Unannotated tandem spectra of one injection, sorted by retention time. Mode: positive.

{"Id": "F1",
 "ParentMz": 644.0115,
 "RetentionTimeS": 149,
 "x": [309.2081,323.1850,325.2036,326.2079,327.2195,328.2210,329.2216,339.1836,340.1850,341.1985,342.2044,357.1947,602.0259,644.0148],
 "int": [407,619,3953,1139,10000,1761,521,1765,675,2900,950,513,1622,2561]}

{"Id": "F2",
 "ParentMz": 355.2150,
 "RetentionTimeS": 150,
 "x": [115.9444,117.0435,143.0602,145.0772,149.0720,157.0770,159.0926,199.8369,213.1479,222.8826,339.1954,353.1699,355.2162],
 "int": [308,369,331,541,448,462,443,406,345,327,350,649,10000]}

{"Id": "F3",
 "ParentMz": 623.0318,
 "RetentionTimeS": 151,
 "x": [289.9307,331.9431,351.9505,393.9628,413.9706,415.9662,455.9823,457.9778,475.9893,477.9851,540.0035,541.0063,558.0146,623.0316],
 "int": [534,956,692,1905,1277,1282,1778,648,1911,3215,8868,883,2995,10000]}

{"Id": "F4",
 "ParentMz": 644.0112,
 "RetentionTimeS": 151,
 "x": [325.2032,326.2037,327.2175,328.2217,329.2285,339.1843,340.1837,341.1958,342.2058,343.2183,357.1931,359.2043,602.0193,644.0080],
 "int": [4985,1089,10000,2473,694,2489,658,3450,551,1085,375,379,2083,3132]}

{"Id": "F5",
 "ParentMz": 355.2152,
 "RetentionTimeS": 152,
 "x": [103.0224,137.0656,145.0743,154.1355,199.1323,232.9489,235.0876,238.9754,353.1852,355.2149],
 "int": [299,318,341,481,264,299,372,264,275,10000]}

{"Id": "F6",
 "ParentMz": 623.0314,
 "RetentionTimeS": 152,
 "x": [289.9305,331.9441,351.9515,393.9636,413.9701,415.9650,455.9823,457.9794,475.9893,477.9858,540.0042,541.0068,558.0154,623.0320],
 "int": [493,886,569,1765,1276,1100,1630,539,1736,3370,8062,908,2517,10000]}

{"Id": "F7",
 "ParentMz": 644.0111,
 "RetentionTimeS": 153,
 "x": [323.1833,325.2026,326.2072,327.2181,328.2206,329.2264,339.1823,340.1811,341.1985,342.2057,343.2104,359.1905,602.0263,644.0125],
 "int": [443,5117,609,10000,1681,641,1941,873,3154,1007,1365,467,1937,2505]}

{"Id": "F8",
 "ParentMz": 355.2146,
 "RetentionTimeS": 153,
 "x": [81.0347,133.0742,137.0670,142.0538,145.0747,147.0876,157.0784,159.0607,194.8613,207.1152,213.1099,220.9224,355.2150],
 "int": [311,329,400,400,432,360,472,324,347,351,428,320,10000]}

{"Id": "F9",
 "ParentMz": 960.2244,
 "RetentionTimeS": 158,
 "x": [91.0216,226.9368,325.2035,337.1698,339.1842,340.1877,341.1991,342.1992,343.2158,357.1906,358.1991,644.0140,645.0089],
 "int": [326,343,782,489,6719,1379,5718,1396,1945,807,493,10000,1379]}

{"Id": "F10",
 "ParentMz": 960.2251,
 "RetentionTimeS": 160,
 "x": [325.2002,327.2263,328.2174,339.1819,340.1886,341.1985,342.2054,343.2164,345.2283,357.1972,358.2075,359.2046,644.0124,645.0123],
 "int": [390,510,364,5645,2233,8335,1124,1655,526,1255,370,578,10000,2446]}

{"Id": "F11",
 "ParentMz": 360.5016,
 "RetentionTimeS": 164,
 "x": [123.0509,145.0753,147.0890,148.9824,149.0735,159.0935,161.0717,175.0896,229.1103,229.9066,283.1959,341.1676,341.1991,358.1953],
 "int": [1585,2687,1674,1960,2025,3787,1585,2004,1915,1585,2025,2224,1585,10000]}

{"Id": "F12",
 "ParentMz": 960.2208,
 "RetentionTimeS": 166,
 "x": [226.9381,325.1976,339.1853,340.1848,341.1974,342.2006,343.2108,345.2352,357.1951,359.2105,438.8048,622.0272,644.0112,645.0094],
 "int": [383,414,7979,1322,6475,810,857,762,999,388,310,353,10000,1236]}

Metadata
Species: Sarcophyton glaucum
MS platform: maXis
Study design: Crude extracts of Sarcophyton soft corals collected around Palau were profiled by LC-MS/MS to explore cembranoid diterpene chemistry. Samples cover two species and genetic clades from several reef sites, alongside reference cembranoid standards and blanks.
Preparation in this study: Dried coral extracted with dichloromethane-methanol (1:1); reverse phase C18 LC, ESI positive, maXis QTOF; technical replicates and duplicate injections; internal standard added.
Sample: extract: dichloromethane-methanol (1:1); method: C18 reverse phase, ESI positive, maXis; setting: KB Channel; material: soft coral crude extract; latitude and longitude as deposited: 7.31 N, 134.52 E; strain: S. glaucum clade F
Project: Sarcophyton coral samples from Palau
Repository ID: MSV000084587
